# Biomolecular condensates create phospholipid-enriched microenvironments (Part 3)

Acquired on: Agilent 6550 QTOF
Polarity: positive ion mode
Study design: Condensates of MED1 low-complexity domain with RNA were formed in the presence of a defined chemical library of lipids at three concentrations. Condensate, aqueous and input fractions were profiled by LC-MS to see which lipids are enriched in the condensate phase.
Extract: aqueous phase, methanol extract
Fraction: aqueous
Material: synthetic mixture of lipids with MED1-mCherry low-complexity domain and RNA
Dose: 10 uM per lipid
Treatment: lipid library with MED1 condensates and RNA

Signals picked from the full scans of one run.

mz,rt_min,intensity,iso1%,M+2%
64.015,17.92,1.1e5,-,-
268.999,18.02,3.7e5,8,-
359.044,18.02,1.2e5,-,-
351.002,18.07,7.1e4,11,-
104.992,18.13,5.2e5,-,-
186.996,18.13,4.3e5,-,-
381.026,18.15,5.9e4,-,-
299.162,18.40,8.9e4,-,-
315.157,18.43,1.1e5,20,-
351.078,18.46,7.8e4,-,-
247.131,18.56,1.3e5,-,-
347.183,18.63,2.6e5,-,-
348.187,18.75,5.3e4,-,-
333.168,18.96,2.6e5,-,-
334.171,19.03,5.2e4,-,-
367.094,19.26,7.3e4,-,-
343.112,19.32,6.8e5,14,3
330.100,19.57,6.9e5,-,-
329.097,19.62,6.3e6,-,-
331.101,19.64,1.3e5,-,-
314.096,19.66,1.1e5,-,-
316.083,19.99,3.8e5,19,-
315.081,20.09,3.6e6,-,-
293.099,20.81,2.3e6,-,-
294.101,20.91,2.6e5,-,-
351.151,21.36,2.6e5,-,-
365.166,21.76,5.8e5,16,-
369.239,22.68,9.2e5,-,-
283.201,22.80,1.7e5,-,-
370.241,22.90,2.0e5,-,-
226.152,22.90,6.2e4,-,-
313.982,23.11,8.9e4,-,-
219.137,23.16,6.0e4,-,-
292.113,23.44,1.0e5,-,-
174.075,23.59,5.5e4,-,-
307.114,23.61,1.2e7,-,-
321.129,23.61,1.2e6,-,-
170.128,23.61,1.0e5,13,-
308.117,23.66,1.4e6,17,2
322.132,23.81,1.6e5,-,-
235.091,24.27,1.3e5,11,-
203.105,24.60,9.8e4,-,-
226.150,24.65,6.8e4,-,-
251.236,24.68,1.7e5,19,-
351.151,24.70,7.1e4,-,-
225.148,24.72,4.5e5,-,-
221.116,24.72,3.5e5,15,-
235.168,24.72,1.3e5,17,-
223.205,24.72,1.3e5,19,-
161.094,24.72,1.3e5,-,-
237.220,24.73,1.0e5,-,-
235.090,24.96,1.0e5,-,-
225.146,25.01,4.9e5,-,-
251.234,25.01,1.8e5,-,-
223.203,25.01,1.5e5,-,-
203.103,25.01,1.1e5,-,-
315.079,25.23,8.5e5,11,-
226.149,25.26,7.4e4,-,-
237.111,25.28,1.8e5,-,-
161.095,25.41,1.5e5,-,-
222.119,25.41,6.0e4,14,-
226.151,25.44,8.0e4,-,-
247.129,25.49,5.3e4,17,-
299.160,25.51,6.4e4,20,-
283.201,25.82,3.2e5,17,3
59.059,25.88,1.2e6,-,-
351.227,25.89,6.1e5,22,-
383.254,25.89,6.1e5,23,4
335.232,25.89,4.2e5,21,4
343.222,25.89,5.1e4,21,-
170.128,25.91,1.1e6,9,1
118.085,25.91,1.2e5,7,-
111.091,25.91,5.8e4,7,-
265.177,25.92,2.0e5,15,-
315.135,25.92,7.7e4,17,9
115.122,25.92,6.5e4,-,-
481.399,25.92,6.1e4,31,-
363.155,25.92,5.5e4,22,-
155.127,25.94,7.4e5,-,-
102.126,25.94,4.3e5,-,-
104.106,25.94,4.1e5,-,-
331.052,25.94,1.8e5,13,8
156.112,25.94,5.0e4,-,-
345.067,25.96,3.1e5,13,9
365.164,25.96,2.5e5,16,-
322.236,25.96,2.0e5,20,-
338.231,25.96,1.9e5,21,-
46.063,25.96,1.6e5,-,-
270.205,25.96,1.3e5,-,-
371.256,25.96,6.2e4,-,-
356.239,25.97,8.4e4,24,13
241.203,25.99,6.7e4,-,-
221.119,26.12,8.2e5,15,-
251.238,26.12,4.0e5,-,-
223.207,26.12,3.9e5,-,-
161.097,26.12,2.6e5,13,4
310.204,26.12,2.5e5,-,-
237.223,26.12,2.4e5,-,-
203.108,26.12,2.4e5,-,-
343.112,26.12,1.8e5,-,-
